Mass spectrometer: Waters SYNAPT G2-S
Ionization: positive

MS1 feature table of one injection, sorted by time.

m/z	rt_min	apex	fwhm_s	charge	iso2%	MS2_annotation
284.185	3.41	5.5e4	17	-	-
473.198	3.41	6.9e3	17	-	-
279.130	3.41	5.5e3	15	-	-
483.146	3.41	5.0e3	20	-	-
427.156	3.41	4.5e3	23	1	-
148.077	3.41	3.2e3	33	-	-
287.146	3.41	3.1e3	33	-	-
387.161	3.41	2.7e3	25	-	-
385.146	3.46	1.4e4	15	1	-
165.091	3.46	1.0e4	12	-	-
239.139	3.46	6.9e3	20	-	-
209.115	3.46	2.9e3	40	-	-
407.129	3.46	2.4e3	15	-	-
415.099	3.54	7.7e3	13	-	-
171.081	3.54	5.6e3	13	-	-
181.086	3.54	4.1e3	16	-	-
462.232	3.60	1.3e4	25	1	-
225.110	3.60	5.4e3	16	-	-
209.080	3.60	3.9e3	16	-	-
429.185	3.60	2.5e3	25	-	-
115.055	3.68	8.9e3	16	-	-
151.076	3.74	9.4e3	16	-	-
199.021	3.74	7.7e3	16	-	-
304.157	3.74	6.3e3	35	-	-
359.130	3.74	4.3e3	20	-	-
287.130	3.74	3.5e3	15	-	-
469.178	3.74	2.7e3	28	-	-
316.211	3.74	2.3e3	16	-	-
209.116	3.74	2.2e3	16	-	-
483.145	3.82	8.9e3	23	1	-
302.196	3.82	7.6e3	12	-	-
130.066	3.82	3.4e3	15	-	-
481.130	3.88	6.5e3	16	-	-
383.130	3.88	4.7e3	16	-	-
372.236	3.88	3.2e3	23	-	-
165.055	3.88	2.6e3	16	-	-
305.099	3.88	2.3e3	33	-	-
223.097	3.88	2.3e3	12	-	-
131.050	3.93	5.3e4	12	-	-
103.055	3.93	3.3e4	12	-	-
415.099	3.93	2.5e4	20	-	-
241.068	3.93	1.4e4	15	-	-
233.117	3.93	7.2e3	15	-	-
171.080	3.93	6.9e3	15	1	-
332.242	3.93	4.8e3	20	-	-
118.065	3.93	4.4e3	12	-	-
425.143	3.93	3.5e3	20	-	-
137.060	3.93	3.2e3	15	-	-
251.126	3.93	3.0e3	15	-	-
354.227	4.01	7.6e3	28	-	-
185.115	4.01	3.6e3	20	-	-
265.105	4.15	3.5e3	32	-	-
509.161	4.21	2.7e4	28	-	-
333.130	4.21	5.4e3	16	-	-
233.076	4.21	4.5e3	13	-	-
358.221	4.21	3.2e3	20	-	-
261.112	4.21	2.8e3	20	-	-
399.161	4.21	2.4e3	20	-	-
287.201	4.29	3.8e3	28	-	-
274.201	4.34	1.8e4	20	-	-
306.137	4.34	9.3e3	15	-	-
397.145	4.34	3.1e3	20	-	-
409.146	4.34	2.5e3	36	1	-
130.066	4.40	9.8e4	12	-	-	C9H8N+
519.218	4.40	3.6e4	15	-	-
303.195	4.40	1.3e4	23	-	-
257.190	4.40	1.2e4	12	-	-
285.184	4.40	1.1e4	20	-	-
328.211	4.40	3.4e3	16	-	-
293.147	4.48	2.9e5	12	1	2
271.165	4.48	1.5e5	12	1	2
369.151	4.48	1.1e5	16	1	-
130.050	4.48	3.0e4	12	-	-
254.138	4.48	1.9e4	12	-	-
147.077	4.48	1.6e4	12	1	-
129.066	4.48	1.5e4	12	-	-
315.128	4.48	1.2e4	12	-	-
125.096	4.48	1.1e4	20	-	-
309.120	4.48	7.4e3	12	-	-
253.154	4.48	5.6e3	12	-	-
391.133	4.48	5.5e3	28	-	-
280.086	4.48	5.4e3	16	-	-
193.062	4.48	4.3e3	23	-	-
185.023	4.48	4.0e3	15	-	-
107.086	4.48	3.2e3	16	-	-
135.117	4.48	2.8e3	20	-	-
265.142	4.48	2.7e3	33	-	-
265.122	4.48	2.6e3	15	-	-
431.122	4.48	2.5e3	33	-	-
429.172	4.54	3.7e4	20	-	-	C18H30NaO10+
269.136	4.54	5.9e3	20	-	-
445.140	4.54	4.1e3	12	-	-
197.081	4.54	3.8e3	16	-	-
223.073	4.54	3.0e3	21	-	-
149.133	4.54	2.9e3	12	-	-
221.077	4.54	2.8e3	28	-	-
451.154	4.54	2.7e3	12	-	-
253.141	4.54	2.6e3	25	-	-
354.226	4.68	2.6e3	24	-	-
271.205	4.68	2.4e3	28	-	-
369.151	4.75	2.0e4	15	-	-
286.200	4.75	5.0e3	20	-	-
299.200	4.75	3.0e3	20	-	-
333.131	4.75	2.9e3	28	-	-
328.211	4.81	4.9e3	15	-	-
121.065	4.87	3.2e3	24	-	-
113.964	4.95	2.8e3	275	-	-
330.227	5.00	8.9e4	16	-	-
413.141	5.00	3.8e3	20	-	-
151.076	5.00	2.6e3	24	-	-
165.090	5.00	2.4e3	28	-	-
267.120	5.08	2.1e4	16	1	-
195.912	5.08	3.8e3	168	-	-
209.117	5.08	3.1e3	20	-	-
450.174	5.22	4.0e4	12	-	-	C22H28NO9+
299.200	5.28	3.3e3	12	-	-
286.201	5.41	6.4e5	16	-	-
249.110	5.41	4.0e3	16	-	-
308.183	5.41	3.3e3	20	-	-
281.117	5.47	3.3e3	20	-	-
463.156	5.55	1.2e5	16	1	-	C21H28NaO10+
151.076	5.55	4.5e4	21	-	-
247.133	5.55	1.5e4	24	-	-
123.081	5.55	4.1e3	16	1	-
137.988	5.55	3.4e3	238	-	-
203.107	5.55	2.5e3	16	-	-
175.075	5.55	2.1e3	25	-	-
328.211	5.68	9.5e3	23	-	-
409.145	5.68	3.6e3	20	1	-
371.166	5.74	7.5e3	16	-	-
286.201	5.80	8.1e4	20	-	-
130.050	5.80	9.9e3	23	-	-
227.127	5.80	3.6e3	20	-	-
451.156	5.80	2.6e3	28	-	-
295.152	5.80	2.2e3	20	-	-
207.101	5.88	3.5e3	17	-	-
303.195	5.94	9.0e4	20	-	-
257.189	5.94	7.7e4	20	-	-	C18H25O+
285.184	5.94	6.1e4	20	-	-
159.117	5.94	6.4e3	17	-	-
197.132	5.94	5.2e3	25	-	-
143.086	5.94	4.9e3	20	-	-
349.236	5.94	4.9e3	37	-	-
245.153	5.94	4.9e3	17	-	-
128.062	5.94	4.2e3	20	-	-
141.070	5.94	4.2e3	17	-	-
157.101	5.94	3.8e3	17	-	-
183.117	5.94	3.5e3	20	-	-
211.148	5.94	3.5e3	20	-	-
117.070	5.94	3.2e3	17	-	-
269.135	5.94	2.8e3	25	-	-
115.054	5.94	2.5e3	20	-	-
155.086	5.94	2.4e3	12	-	-
129.069	5.94	2.2e3	54	-	-
185.132	5.94	2.2e3	17	-	-
330.226	6.02	9.7e4	20	1	-
450.174	6.02	1.1e4	20	-	-
341.120	6.02	6.9e3	25	-	-
298.200	6.02	6.4e3	17	-	-
372.237	6.02	4.9e3	25	-	-
180.102	6.02	4.7e3	21	-	-
293.135	6.02	3.5e3	13	-	-
527.187	6.08	3.1e4	24	-	-
477.172	6.08	1.5e4	21	1	-
463.156	6.08	9.8e3	17	-	-
165.091	6.08	8.6e3	13	-	-
431.187	6.08	7.0e3	20	-	-
533.233	6.08	6.5e3	20	-	-
151.075	6.08	5.0e3	17	-	-
201.163	6.08	4.2e3	24	-	-
229.086	6.16	1.5e5	20	-	-
308.185	6.16	4.8e4	15	-	-
455.187	6.16	1.2e4	15	1	-
247.094	6.16	1.0e4	29	-	-
324.180	6.16	7.7e3	15	-	-
411.161	6.16	6.7e3	24	-	-
385.146	6.16	5.1e3	15	-	-
207.101	6.16	5.1e3	15	-	-
189.091	6.16	5.1e3	15	-	-
249.111	6.16	4.1e3	15	-	-
147.081	6.16	3.7e3	15	-	-
314.220	6.16	3.1e3	34	-	-
161.096	6.16	3.0e3	29	-	-
221.080	6.16	2.6e3	32	-	-
489.247	6.16	2.6e3	25	-	-
251.128	6.22	6.1e4	25	-	-
273.109	6.22	2.0e4	25	1	-
464.190	6.22	2.0e4	17	-	-	C23H30NO9+
332.183	6.22	1.6e4	25	-	-
131.086	6.22	7.3e3	17	-	-
402.285	6.22	6.4e3	20	-	-
285.183	6.22	5.5e3	20	-	-
105.070	6.22	3.8e3	37	-	-
435.162	6.22	3.1e3	37	-	-
219.138	6.22	3.0e3	17	-	-
145.065	6.22	2.5e3	24	-	-
282.111	6.22	2.4e3	20	-	-
300.217	6.28	1.3e5	12	1	-
457.203	6.28	5.9e4	12	1	-
297.221	6.28	7.6e3	29	-	-
